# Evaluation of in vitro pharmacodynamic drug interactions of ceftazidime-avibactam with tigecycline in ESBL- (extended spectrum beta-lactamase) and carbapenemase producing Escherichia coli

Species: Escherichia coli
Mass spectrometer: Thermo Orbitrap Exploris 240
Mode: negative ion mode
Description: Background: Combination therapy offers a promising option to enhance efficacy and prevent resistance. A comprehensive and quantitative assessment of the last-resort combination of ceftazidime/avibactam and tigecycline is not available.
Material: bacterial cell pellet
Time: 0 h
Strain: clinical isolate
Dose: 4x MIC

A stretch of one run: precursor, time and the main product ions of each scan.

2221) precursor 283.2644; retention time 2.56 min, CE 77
m/z (Th)	Relative intensity
274.760	0.088
283.265	1.000

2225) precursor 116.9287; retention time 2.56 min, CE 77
m/z (Th)	Relative intensity
77.610	0.057
99.926	0.330
116.929	1.000

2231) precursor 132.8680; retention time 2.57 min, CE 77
m/z (Th)	Relative intensity
42.023	0.015
65.015	0.023
89.869	0.020
132.868	1.000

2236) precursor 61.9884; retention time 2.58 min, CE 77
m/z (Th)	Relative intensity
45.994	0.063
61.988	1.000

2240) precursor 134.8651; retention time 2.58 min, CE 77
m/z (Th)	Relative intensity
65.015	0.200
66.010	0.113
92.026	1.000
134.866	0.809

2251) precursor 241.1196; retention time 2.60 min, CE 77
m/z (Th)	Relative intensity
197.130	1.000
241.120	0.454

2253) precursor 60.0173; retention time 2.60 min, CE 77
m/z (Th)	Relative intensity
60.017	1.000

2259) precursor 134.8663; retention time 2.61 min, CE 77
m/z (Th)	Relative intensity
65.015	0.250
66.010	0.144
92.026	1.000
134.866	0.841

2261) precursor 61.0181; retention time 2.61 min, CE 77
m/z (Th)	Relative intensity
61.018	1.000

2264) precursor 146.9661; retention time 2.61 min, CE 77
m/z (Th)	Relative intensity
61.988	1.000

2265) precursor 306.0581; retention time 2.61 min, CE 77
m/z (Th)	Relative intensity
52.841	0.115
53.887	0.124
61.988	1.000
68.808	0.131
70.361	0.123
76.586	0.120
133.515	0.122
263.105	0.142
292.145	0.128

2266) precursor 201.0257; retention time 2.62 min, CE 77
m/z (Th)	Relative intensity
55.133	0.124
57.397	0.160
59.014	1.000
64.911	0.121
66.317	0.116
85.757	0.124
192.042	0.169

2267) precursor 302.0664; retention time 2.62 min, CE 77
m/z (Th)	Relative intensity
66.050	0.858
93.037	0.892
217.237	0.901
261.987	1.000

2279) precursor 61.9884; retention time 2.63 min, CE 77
m/z (Th)	Relative intensity
45.993	0.060
61.988	1.000

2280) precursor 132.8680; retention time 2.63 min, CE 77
m/z (Th)	Relative intensity
58.318	0.020
63.807	0.019
111.520	0.016
127.516	0.020
132.868	1.000

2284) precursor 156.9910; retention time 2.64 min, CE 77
m/z (Th)	Relative intensity
59.014	1.000
61.898	0.092
145.115	0.114

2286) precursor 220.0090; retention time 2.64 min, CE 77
m/z (Th)	Relative intensity
61.988	0.540
83.889	0.125
112.116	0.135
135.031	1.000

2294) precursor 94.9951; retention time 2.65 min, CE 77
m/z (Th)	Relative intensity
61.042	0.179
76.970	1.000
94.996	0.677

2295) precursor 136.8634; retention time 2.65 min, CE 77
m/z (Th)	Relative intensity
53.057	0.062
136.863	1.000

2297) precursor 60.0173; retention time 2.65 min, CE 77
m/z (Th)	Relative intensity
59.986	0.006
60.017	1.000

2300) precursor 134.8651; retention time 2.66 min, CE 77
m/z (Th)	Relative intensity
65.015	0.215
66.010	0.110
92.026	1.000
134.866	0.394

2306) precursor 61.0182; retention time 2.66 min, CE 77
m/z (Th)	Relative intensity
61.018	1.000

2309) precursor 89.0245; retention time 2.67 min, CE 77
m/z (Th)	Relative intensity
43.019	0.376
89.024	1.000

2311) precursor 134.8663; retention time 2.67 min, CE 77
m/z (Th)	Relative intensity
65.015	0.229
66.010	0.107
92.026	1.000
134.866	0.274

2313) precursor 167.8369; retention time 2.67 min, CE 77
m/z (Th)	Relative intensity
56.552	0.364
70.319	0.350
122.087	0.396
132.868	1.000
161.779	0.377
162.728	0.413

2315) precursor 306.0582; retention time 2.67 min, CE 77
m/z (Th)	Relative intensity
61.988	1.000

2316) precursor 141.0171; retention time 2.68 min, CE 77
m/z (Th)	Relative intensity
59.014	1.000

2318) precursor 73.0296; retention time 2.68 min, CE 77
m/z (Th)	Relative intensity
50.516	0.027
73.030	1.000

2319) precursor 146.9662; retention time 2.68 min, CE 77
m/z (Th)	Relative intensity
61.988	1.000

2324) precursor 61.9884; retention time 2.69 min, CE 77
m/z (Th)	Relative intensity
45.994	0.072
61.988	1.000
